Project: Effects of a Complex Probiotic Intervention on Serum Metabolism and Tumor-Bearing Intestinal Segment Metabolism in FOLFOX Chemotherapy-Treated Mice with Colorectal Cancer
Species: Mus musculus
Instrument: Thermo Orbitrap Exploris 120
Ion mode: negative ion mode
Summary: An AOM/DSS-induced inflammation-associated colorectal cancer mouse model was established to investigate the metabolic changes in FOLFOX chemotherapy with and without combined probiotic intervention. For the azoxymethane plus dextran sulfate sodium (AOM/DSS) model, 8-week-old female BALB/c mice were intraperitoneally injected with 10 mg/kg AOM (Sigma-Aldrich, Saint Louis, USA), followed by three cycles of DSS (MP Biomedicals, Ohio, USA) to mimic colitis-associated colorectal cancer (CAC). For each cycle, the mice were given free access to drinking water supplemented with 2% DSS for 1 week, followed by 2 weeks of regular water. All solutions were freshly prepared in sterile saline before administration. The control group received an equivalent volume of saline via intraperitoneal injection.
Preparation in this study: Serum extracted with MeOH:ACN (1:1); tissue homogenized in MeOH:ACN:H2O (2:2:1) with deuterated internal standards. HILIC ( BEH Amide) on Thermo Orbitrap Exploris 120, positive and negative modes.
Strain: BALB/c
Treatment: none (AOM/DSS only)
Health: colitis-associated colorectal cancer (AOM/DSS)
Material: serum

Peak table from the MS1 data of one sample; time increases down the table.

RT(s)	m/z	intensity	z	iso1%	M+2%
189	196.072	2.5e5	-	-	-
189	278.928	4.0e4	-	-	-
189	334.895	3.8e4	-	-	-
189	252.062	3.4e4	-	-	-
189	477.857	2.6e4	-	-	-
189	318.863	2.6e4	-	-	-
190	242.051	5.2e5	1	7	2
190	163.061	4.8e4	-	-	-
190	325.088	4.0e4	-	-	-
190	236.918	2.7e4	-	-	-
190	240.036	2.2e4	-	-	-
190	341.083	2.5e5	1	13	-
190	88.040	2.5e5	-	-	-
190	131.046	1.5e5	-	-	-
190	173.056	1.4e5	-	-	-
190	253.056	5.8e4	-	-	-
190	413.167	3.6e4	-	-	-
190	398.123	2.2e4	-	-	-
191	556.885	2.2e4	-	-	-
192	213.113	5.4e4	-	-	-
193	243.123	2.2e4	-	-	-
194	199.097	1.2e5	-	-	-
194	458.908	3.1e4	-	-	-
194	170.057	3.0e4	-	-	-
194	379.880	2.6e4	-	-	-
194	360.932	4.2e4	-	-	-
195	201.113	1.2e5	-	-	-
195	229.082	7.0e4	-	-	-
195	442.934	2.9e4	-	-	-
196	171.066	1.3e5	-	-	-
196	194.905	6.7e4	-	-	-
197	586.972	1.9e6	-	-	-
197	721.956	1.5e6	-	-	-
197	368.975	3.7e5	-	-	-
198	373.009	1.6e6	-	-	-
198	127.001	1.4e6	-	-	-
198	592.026	1.1e6	-	-	-
198	291.006	8.9e5	-	-	-
198	485.001	7.6e5	-	-	-
198	171.027	7.4e5	-	-	-
198	1132.971	6.8e5	-	-	-
198	103.040	5.3e5	-	-	-
198	82.003	5.2e5	-	-	-
198	472.003	4.7e5	-	-	-
198	96.756	4.0e5	-	-	-
198	554.010	3.7e5	-	-	-
199	741.003	1.7e6	-	-	-
199	1009.969	1.5e6	-	-	-
199	82.111	1.3e6	-	-	-
199	649.007	8.7e5	-	-	-
199	701.020	8.6e5	-	-	-
199	511.025	6.6e5	-	-	-
199	731.009	6.4e5	-	-	-
199	783.023	6.1e5	-	-	-
199	567.004	6.1e5	-	-	-
199	401.040	5.7e5	-	-	-
199	608.987	4.9e5	-	-	-
199	70.560	3.8e5	-	-	-
199	337.235	3.2e5	-	-	-
199	82.222	2.8e5	-	-	-
199	97.672	1.8e6	-	-	-
199	70.449	1.8e6	-	-	-
199	537.015	1.7e6	1	23	-
199	619.018	1.4e6	-	-	-
199	673.025	1.4e6	-	-	-
199	91.222	1.2e6	-	-	-
199	79.560	1.2e6	-	-	-
199	106.783	1.1e6	-	-	-
199	826.014	9.3e5	-	-	-
199	645.516	9.2e5	-	-	-
199	109.445	8.7e5	-	-	-
199	867.014	8.7e5	-	-	-
199	565.046	7.3e5	-	-	-
199	94.447	7.0e5	-	-	-
199	88.672	6.9e5	-	-	-
199	1160.707	6.6e5	-	-	-
199	1168.358	6.4e5	3	125	-
199	1152.384	6.4e5	-	-	-
199	785.015	6.3e5	-	-	-
199	99.003	6.3e5	-	-	-
199	115.895	6.2e5	-	-	-
199	117.258	5.6e5	-	-	-
199	499.038	5.4e5	-	-	-
199	949.018	5.3e5	-	-	-
199	264.015	4.8e5	-	-	-
199	102.227	4.4e5	-	-	-
199	137.759	3.9e5	-	-	-
199	111.339	3.3e5	-	-	-
200	1161.492	1.8e6	-	-	-
200	1120.491	1.7e6	-	-	-
200	756.539	1.4e6	2	48	-
200	1141.026	9.2e5	-	-	-
200	1188.041	8.2e5	-	-	-
200	85.335	6.9e5	-	-	-
200	155.032	6.6e5	-	-	-
200	108.114	6.0e5	-	-	-
200	96.757	5.8e5	-	-	-
200	103.558	5.6e5	-	-	-
200	89.891	5.3e5	-	-	-
200	118.557	4.7e5	-	-	-
200	124.001	4.6e5	-	-	-
200	97.783	4.5e5	-	-	-
200	76.256	3.9e5	-	-	-
200	593.027	3.5e5	-	-	-
201	72.999	1.6e6	-	-	-
201	1133.371	7.5e5	-	-	-
201	77.555	5.0e5	-	-	-
201	417.035	3.8e5	-	-	-
201	116.972	3.7e5	-	-	-
201	209.003	3.5e5	-	-	-
201	1131.970	1.7e6	-	-	-
201	1009.467	1.5e6	-	-	-
201	1050.469	1.4e6	-	-	-
201	455.012	1.4e6	-	-	-
201	676.990	1.3e6	-	-	-
201	1132.473	9.4e5	-	-	-
201	804.461	8.6e5	2	53	-
201	1091.472	8.5e5	2	120	-
201	942.995	8.5e5	-	-	-
201	1196.934	4.9e5	-	-	-
201	73.029	3.4e5	-	-	-
201	553.010	2.6e5	-	-	-
202	1020.946	1.8e6	-	-	-
202	594.987	1.8e6	-	-	-
202	979.945	1.8e6	-	-	-
202	669.476	1.8e6	-	-	-
202	1061.948	1.7e6	-	-	-
202	635.988	1.6e6	-	-	-
202	968.466	1.6e6	-	-	-
202	886.464	1.5e6	-	-	-
202	927.466	1.5e6	2	110	-
202	845.462	1.5e6	2	84	-
202	575.493	1.4e6	-	-	-
202	1102.950	1.4e6	-	-	-
202	1114.930	1.3e6	-	-	-
202	1143.950	1.2e6	-	-	-
202	770.974	1.2e6	-	-	-
202	966.955	1.2e6	-	-	-
202	1184.954	9.2e5	-	-	-
202	1062.451	8.8e5	-	-	-
202	980.448	8.8e5	-	-	-
202	1155.929	8.6e5	-	-	-
202	898.445	6.2e5	2	67	-
202	811.976	6.1e5	-	-	-
202	1048.959	5.9e5	-	-	-
202	402.998	5.4e5	-	-	-
202	1144.455	4.8e5	-	-	-
203	647.969	1.8e6	-	-	-
203	688.971	1.6e6	2	45	-
203	897.943	1.5e6	1	27	-
203	856.942	1.4e6	-	-	-
203	950.924	1.4e6	-	-	-
203	815.940	1.3e6	1	24	-
203	729.973	1.3e6	-	-	-
203	533.990	1.3e6	-	-	-
203	1032.928	1.0e6	1	37	-
203	763.458	1.0e6	2	56	-
203	884.953	9.8e5	-	-	-
203	389.999	9.6e5	-	-	-
203	1073.927	9.1e5	-	-	-
203	991.925	8.4e5	-	-	-
203	741.952	8.0e5	-	-	-
203	835.936	7.1e5	-	-	-
203	939.446	7.1e5	-	-	-
203	553.985	7.0e5	-	-	-
203	1021.449	6.8e5	-	-	-
203	782.953	6.4e5	-	-	-
203	648.471	6.3e5	-	-	-
203	636.490	5.9e5	-	-	-
203	595.490	4.9e5	-	-	-
203	816.441	4.7e5	2	68	-
203	472.002	4.5e5	-	-	-
203	252.045	1.7e6	-	-	-
203	606.968	1.3e6	-	-	-
203	774.938	1.2e6	-	-	-
203	545.970	1.2e6	-	-	-
203	639.953	9.8e5	2	40	-
203	700.951	8.6e5	-	-	-
203	868.922	8.1e5	-	-	-
203	733.937	6.7e5	-	-	-
203	565.967	6.1e5	-	-	-
203	802.951	5.2e5	-	-	-
203	681.457	5.1e5	2	86	-
203	876.939	4.7e5	-	-	-
203	753.933	3.9e5	-	-	-
203	504.969	3.7e5	-	-	-
203	794.934	3.5e5	-	-	-
203	546.472	3.1e5	-	-	-
204	604.018	8.1e5	-	-	-
204	456.043	6.3e5	-	-	-
204	786.919	5.7e5	1	17	-
204	692.936	5.2e5	-	-	-
204	704.081	5.0e5	-	-	-
204	374.041	4.6e5	-	-	-
204	720.947	4.6e5	-	-	-
204	119.016	4.4e5	-	-	-
204	726.013	3.0e5	-	-	-
204	130.062	1.8e6	-	-	-
204	532.981	1.7e6	-	-	-
204	540.076	1.4e6	-	-	-
204	294.067	1.4e6	-	-	-
204	480.055	9.9e5	-	-	-
204	646.039	9.7e5	-	-	-
204	398.052	8.6e5	-	-	-
204	234.046	8.4e5	-	-	-
204	316.049	8.0e5	-	-	-
204	622.079	7.5e5	-	-	-
204	562.058	7.2e5	-	-	-
204	564.037	6.8e5	-	-	-
204	152.043	6.5e5	-	-	-
204	482.034	3.5e5	-	-	-
204	668.022	3.3e5	-	-	-
204	263.096	2.8e5	-	-	-
204	440.012	2.5e5	-	-	-
204	87.008	2.0e5	-	-	-
204	908.914	1.9e5	-	-	-
204	381.008	1.9e5	-	-	-
204	141.062	1.8e5	-	-	-
205	172.957	1.4e6	-	-	-
205	598.953	1.0e6	1	18	-
205	196.993	3.5e5	-	-	-
205	638.945	3.4e5	-	-	-
205	618.949	3.3e5	-	-	-
205	671.931	3.2e5	-	-	-
205	130.051	2.3e5	-	-	-
205	880.904	2.0e5	-	-	-
205	94.980	1.9e5	-	-	-
205	892.883	1.7e5	-	-	-
205	599.454	1.4e5	-	-	-
205	182.031	1.2e5	-	-	-
206	450.978	1.5e6	-	-	-
206	368.975	8.9e5	1	12	-
206	704.916	3.8e5	-	-	-
206	651.934	3.6e5	-	-	-
206	101.980	3.1e5	-	-	-
206	577.947	2.2e5	-	-	-
206	810.881	2.1e5	-	-	-
206	569.932	2.0e5	-	-	-
206	536.946	1.8e5	-	-	-
206	757.899	1.8e5	-	-	-
206	765.915	1.7e5	-	-	-
206	115.003	1.6e5	-	-	-
206	610.933	1.6e5	-	-	-
206	191.019	1.4e5	-	-	-
206	116.928	1.3e5	-	-	-
206	744.910	1.2e5	-	-	-
206	798.900	1.1e5	-	-	-
206	142.995	1.0e5	-	-	-
206	904.866	7.3e4	-	-	-
206	72.993	6.9e4	-	-	-
206	426.960	6.3e4	-	-	-
207	516.950	4.9e5	1	12	-
207	434.947	3.9e5	-	-	-
207	204.970	3.3e5	-	-	-
207	352.944	2.7e5	-	-	-
207	622.914	2.6e5	-	-	-
207	556.942	1.9e5	-	-	-
207	663.915	1.9e5	-	-	-
207	589.928	1.7e5	-	-	-
207	630.930	1.6e5	-	-	-
207	581.912	1.3e5	-	-	-
207	769.879	1.2e5	-	-	-
207	540.911	1.1e5	-	-	-
207	662.907	9.6e4	-	-	-
207	725.416	7.5e4	-	-	-
207	777.896	6.9e4	-	-	-
207	132.868	6.8e4	-	-	-
207	570.434	5.4e4	-	-	-
207	220.118	1.1e6	-	-	-
207	286.973	5.7e5	1	6	-
207	146.082	4.1e5	-	-	-
207	728.877	1.7e5	-	-	-
207	112.985	1.6e5	-	-	-
207	123.902	1.6e5	-	-	-
207	183.027	1.5e5	-	-	-
207	347.032	1.4e5	-	-	-
207	474.940	1.3e5	-	-	-
207	642.910	1.1e5	-	-	-
207	528.931	1.0e5	-	-	-
207	687.876	9.9e4	-	-	-
207	601.908	9.7e4	-	-	-
207	125.899	8.2e4	-	-	-
207	748.875	7.8e4	-	-	-
207	151.060	7.2e4	-	-	-
207	187.108	6.7e4	-	-	-
207	654.891	6.7e4	-	-	-
207	257.239	6.1e4	-	-	-
207	111.020	5.8e4	-	-	-
208	217.002	6.6e5	-	-	-
208	201.025	2.4e5	1	13	-
208	270.941	1.5e5	-	-	-
208	675.896	1.2e5	-	-	-
208	716.897	1.1e5	-	-	-
208	392.937	1.1e5	-	-	-
208	182.988	1.1e5	-	-	-
208	695.893	9.4e4	-	-	-
208	148.970	9.4e4	-	-	-
208	157.970	7.7e4	-	-	-
208	834.842	7.6e4	-	-	-
208	863.863	6.5e4	-	-	-
208	652.436	6.3e4	-	-	-
208	458.908	5.8e4	-	-	-
208	887.824	5.5e4	-	-	-
208	740.858	5.0e4	-	-	-
208	899.804	4.6e4	-	-	-
208	854.845	4.4e4	-	-	-
208	1010.829	4.4e4	-	-	-
208	801.858	4.3e4	-	-	-
208	846.823	4.2e4	-	-	-
208	228.931	3.3e4	-	-	-
209	164.977	8.0e4	-	-	-
209	822.861	7.5e4	-	-	-
209	842.861	6.0e4	-	-	-
209	376.905	4.7e4	-	-	-
209	760.855	4.5e4	-	-	-
209	717.398	4.3e4	-	-	-
209	1034.790	3.7e4	-	-	-
209	993.788	3.4e4	-	-	-
209	1046.768	3.4e4	-	-	-
209	706.405	2.7e4	-	-	-
209	437.289	2.5e4	-	-	-
209	131.035	1.6e5	-	-	-
209	310.934	6.7e4	-	-	-
209	188.939	4.3e4	-	-	-
209	328.235	3.0e4	-	-	-
209	729.380	2.6e4	-	-	-
209	679.918	2.5e4	-	-	-
209	759.387	2.2e4	-	-	-
211	286.059	1.2e6	-	-	-
211	368.062	2.7e5	-	-	-
211	239.076	2.4e5	-	-	-
211	173.081	1.5e5	-	-	-
211	259.129	2.9e4	-	-	-
212	341.108	5.6e5	-	-	-
212	121.029	3.7e5	1	11	-
212	249.996	3.6e5	-	-	-
212	404.103	2.2e5	-	-	-
212	401.129	1.6e5	-	-	-
212	173.092	6.1e4	-	-	-
213	290.019	5.6e5	-	-	-
213	146.972	3.8e4	-	-	-
213	618.920	2.3e4	-	-	-
213	255.246	2.3e4	-	-	-
215	194.905	1.3e5	-	-	-
215	272.883	2.8e4	-	-	-
215	105.989	2.2e4	-	-	-
215	672.969	3.6e4	-	-	-
215	162.939	3.5e4	-	-	-
215	696.929	3.1e4	-	-	-
215	511.995	2.3e4	-	-	-
216	118.051	2.2e5	-	-	-
216	224.023	2.1e5	-	-	-
216	225.064	1.5e5	-	-	-
216	299.101	1.4e5	-	-	-
216	971.486	5.1e4	2	65	-
216	577.970	3.6e4	-	-	-
216	970.476	3.4e4	-	-	-
216	524.995	2.4e4	-	-	-
216	712.964	2.2e4	-	-	-
217	200.053	5.8e4	-	-	-
217	548.955	4.8e4	-	-	-
217	495.964	4.0e4	-	-	-
217	173.009	4.0e4	-	-	-
217	614.929	3.7e4	-	-	-
217	654.920	3.1e4	-	-	-
217	266.089	2.3e4	-	-	-
218	108.093	6.5e4	-	-	-
218	159.066	4.5e4	-	-	-
218	466.953	3.7e4	-	-	-
218	657.320	1.6e5	-	-	-
218	146.959	4.4e4	-	-	-
219	150.031	9.4e4	-	-	-
219	683.022	4.6e4	1	24	-
219	146.958	4.0e4	-	-	-
219	236.952	2.2e4	-	-	-
220	345.068	5.6e4	-	-	-
220	445.130	2.3e4	-	-	-
220	187.061	2.2e4	-	-	-
221	115.003	7.9e5	-	-	-
221	661.040	7.4e4	1	21	-
221	601.019	4.6e4	-	-	-
221	743.043	4.0e4	1	31	-
221	706.983	2.4e4	-	-	-
221	765.025	2.3e4	-	-	-
222	235.953	1.1e5	-	-	-
222	495.055	9.5e4	1	18	-
222	579.037	7.9e4	1	22	-
222	331.049	7.7e4	-	-	-
222	577.058	6.7e4	1	15	-
222	555.076	6.6e4	-	-	-
222	313.930	3.9e4	-	-	-
222	637.079	3.8e4	-	-	-
222	497.035	3.6e4	-	-	-
222	665.085	3.3e4	-	-	-
222	267.072	3.1e4	-	-	-
222	595.010	2.5e4	-	-	-
222	659.061	2.4e4	-	-	-
222	413.052	1.1e5	1	15	-
222	249.046	1.1e5	-	-	-
222	473.073	1.0e5	1	16	-
